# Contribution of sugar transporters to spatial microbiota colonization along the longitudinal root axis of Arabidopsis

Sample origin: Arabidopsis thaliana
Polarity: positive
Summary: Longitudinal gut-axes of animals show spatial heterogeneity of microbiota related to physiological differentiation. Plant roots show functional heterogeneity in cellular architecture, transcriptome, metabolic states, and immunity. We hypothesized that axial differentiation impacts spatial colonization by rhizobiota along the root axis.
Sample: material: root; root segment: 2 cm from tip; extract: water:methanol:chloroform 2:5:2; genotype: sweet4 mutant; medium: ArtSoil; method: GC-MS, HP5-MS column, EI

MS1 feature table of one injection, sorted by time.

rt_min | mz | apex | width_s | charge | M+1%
24.67 | 403.0 | 1.3e3 | 6 | - | -
24.67 | 432.0 | 1.3e3 | 3 | 1 | 39
24.71 | 156.0 | 2.2e3 | 107 | - | -
24.75 | 204.0 | 2.1e3 | 4 | - | -
24.85 | 156.9 | 1.3e3 | 11 | - | -
24.86 | 125.0 | 1.4e3 | 13 | - | -
24.87 | 158.0 | 1.5e3 | 10 | - | -
24.88 | 165.8 | 1.1e3 | 8 | - | -
24.94 | 87.9 | 1.2e3 | 22 | - | -
24.94 | 236.0 | 1.5e3 | 3 | - | -
24.95 | 219.0 | 1.5e3 | 4 | - | -
25.12 | 146.0 | 1.2e3 | 2 | - | -
25.18 | 158.0 | 1.6e3 | 26 | - | -
25.20 | 158.1 | 1.3e3 | 2 | - | -
25.43 | 107.0 | 1.3e3 | 78 | - | -
25.43 | 82.0 | 2.0e3 | 89 | - | -
25.43 | 87.9 | 1.1e3 | 4 | - | -
25.44 | 145.0 | 1.4e3 | 10 | - | -
25.46 | 109.1 | 1.5e3 | 4 | - | -
25.46 | 129.0 | 4.7e3 | 7 | - | -
25.46 | 385.2 | 1.4e3 | 5 | - | -
25.47 | 313.0 | 1.6e3 | 14 | - | -
25.50 | 156.1 | 1.8e3 | 4 | - | -
25.50 | 119.9 | 1.2e3 | 28 | - | -
25.61 | 158.0 | 1.1e3 | 2 | - | -
25.69 | 183.1 | 1.2e3 | 6 | - | -
25.70 | 67.0 | 2.0e3 | 17 | - | -
25.81 | 219.0 | 1.1e3 | 7 | - | -
25.82 | 297.0 | 1.6e3 | 3 | 1 | 33
25.82 | 265.9 | 1.4e3 | 38 | - | -
25.82 | 223.0 | 3.0e3 | 4 | - | -
25.82 | 296.0 | 1.6e3 | 3 | - | -
25.82 | 370.1 | 1.1e3 | 3 | - | -
25.83 | 415.0 | 1.7e3 | 4 | - | -
25.83 | 504.1 | 1.3e3 | 3 | - | -
25.83 | 503.1 | 2.4e3 | 4 | - | -
25.83 | 400.9 | 1.5e3 | 4 | - | -
25.83 | 429.1 | 7.4e3 | 4 | 1 | 46
25.84 | 356.1 | 5.0e3 | 4 | - | -
25.84 | 295.1 | 4.9e3 | 3 | - | -
